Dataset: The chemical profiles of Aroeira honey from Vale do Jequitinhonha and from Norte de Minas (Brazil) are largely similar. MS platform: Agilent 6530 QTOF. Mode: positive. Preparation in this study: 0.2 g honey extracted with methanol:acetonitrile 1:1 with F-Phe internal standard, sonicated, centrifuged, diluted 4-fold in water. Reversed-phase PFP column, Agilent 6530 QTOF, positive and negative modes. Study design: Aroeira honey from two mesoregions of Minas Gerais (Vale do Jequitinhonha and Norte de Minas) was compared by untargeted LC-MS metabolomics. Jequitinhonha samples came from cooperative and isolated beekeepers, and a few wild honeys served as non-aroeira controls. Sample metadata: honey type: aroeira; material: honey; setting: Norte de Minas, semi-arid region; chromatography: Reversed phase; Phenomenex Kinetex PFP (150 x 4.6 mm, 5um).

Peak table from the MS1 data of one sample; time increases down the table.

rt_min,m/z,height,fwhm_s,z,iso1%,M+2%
1.92,138.964,3.5e3,48,-,-,-
1.92,116.930,1.4e3,10,-,-,-
1.93,129.055,1.2e3,25,-,-,-
1.94,152.980,1.7e3,41,-,-,-
1.94,141.959,1.1e3,15,-,-,-
1.94,122.095,9.9e2,4,-,-,-
1.95,353.304,1.5e3,20,-,-,-
1.98,198.932,1.3e3,8,-,-,-
1.99,243.942,1.0e3,9,-,-,-
2.00,142.906,1.2e3,47,-,-,-
2.00,109.944,2.4e3,3,-,-,-
2.00,122.966,2.0e3,4,-,-,-
2.00,125.928,1.6e3,4,-,-,-
2.00,271.264,1.2e3,6,-,-,-
2.00,234.147,1.0e3,14,-,-,-
2.00,127.073,1.0e3,22,-,-,-
2.01,122.097,3.7e3,3,-,-,-
2.01,273.184,1.4e3,14,-,-,-
2.02,924.014,1.2e3,15,-,-,-
2.03,240.941,2.0e3,6,-,-,-
2.03,297.242,1.5e3,10,-,-,-
2.03,255.267,1.2e3,5,-,-,-
2.03,144.102,1.1e3,6,-,-,-
2.04,329.172,2.3e3,12,-,-,-
2.04,151.031,1.1e3,9,-,-,-
2.04,943.992,1.1e3,8,-,-,-
2.04,134.942,1.0e3,14,-,-,-
2.05,193.932,1.1e3,5,-,-,-
2.05,105.034,1.1e3,7,-,-,-
2.05,112.956,1.2e3,10,-,-,-
2.05,315.158,1.2e3,12,-,-,-
2.06,127.039,1.6e3,4,-,-,-
2.07,250.087,1.4e3,10,-,-,-
2.07,239.017,1.0e3,4,-,-,-
2.08,166.959,4.3e3,7,-,-,-
2.08,109.028,4.0e3,10,-,-,-
2.08,122.950,1.1e3,9,-,-,-
2.08,162.904,1.0e3,7,-,-,-
2.09,138.971,4.6e3,2,-,-,-
2.09,173.935,4.6e3,3,-,-,-
2.09,234.934,2.8e3,4,-,-,-
2.09,249.045,2.5e3,4,-,-,-
2.09,128.024,2.2e3,4,-,-,-
2.09,129.003,2.0e3,4,-,-,-
2.09,174.967,1.9e3,4,-,-,-
2.09,213.960,1.7e3,3,-,-,-
2.09,176.929,1.6e3,3,-,-,-
2.09,155.018,1.5e3,6,-,-,-
2.09,347.134,1.4e3,4,-,-,-
2.09,114.969,1.1e3,3,-,-,-
2.09,102.970,1.1e3,6,-,-,-
2.09,215.957,1.1e3,3,-,-,-
2.10,101.977,4.3e3,6,-,-,-
2.10,214.915,4.3e3,4,-,-,-
2.10,146.959,4.0e3,5,-,-,-
2.10,143.056,3.9e3,4,-,-,-
2.10,180.901,3.1e3,2,-,-,-
2.10,161.980,2.8e3,5,1,21,-
2.10,110.960,2.7e3,3,-,-,-
2.10,200.938,2.3e3,3,-,-,-
2.10,179.903,2.1e3,4,-,-,-
2.10,139.972,2.1e3,2,-,-,-
2.10,223.989,1.9e3,2,-,-,-
2.10,156.961,1.9e3,3,-,-,-
2.10,104.940,1.5e3,5,-,-,-
2.10,140.914,1.3e3,4,-,-,-
2.10,297.239,1.3e3,9,-,-,-
2.10,141.002,1.3e3,12,-,-,-
2.10,110.975,1.3e3,21,-,-,-
2.10,103.945,1.1e3,6,-,-,-
2.10,167.896,1.0e3,5,-,-,-
2.10,178.903,1.0e3,4,-,-,-
2.10,224.939,9.9e2,3,-,-,-
2.11,181.903,3.9e3,3,-,-,-
2.11,393.298,2.6e3,15,-,-,-
2.11,204.886,2.2e3,4,-,-,-
2.11,143.970,2.1e3,6,-,-,-
2.11,190.909,1.9e3,4,-,-,-
2.11,166.895,1.9e3,4,-,-,-
2.11,116.995,1.8e3,6,-,-,-
2.11,204.902,1.5e3,5,-,-,-
2.11,231.038,1.4e3,5,-,-,-
2.11,394.296,1.2e3,6,-,-,-
2.11,194.929,1.2e3,4,-,-,-
2.11,100.956,2.8e3,7,-,-,-
2.11,172.873,2.3e3,5,-,-,-
2.11,441.296,1.8e3,5,-,-,-
2.11,154.908,1.3e3,6,-,-,-
2.11,174.871,1.0e3,4,-,-,-
2.12,192.933,1.5e3,5,-,-,-
2.12,147.961,1.0e3,4,-,-,-
2.12,178.881,1.0e3,6,-,-,-
2.14,112.956,1.2e3,8,-,-,-
2.16,371.314,1.1e3,8,-,-,-
2.17,116.932,1.4e3,7,-,-,-
2.17,125.925,1.1e3,3,-,-,-
2.17,106.971,1.0e3,5,-,-,-
2.18,138.964,3.0e3,6,-,-,-
2.18,140.956,1.9e3,7,-,-,-
2.18,152.906,1.5e3,4,-,-,-
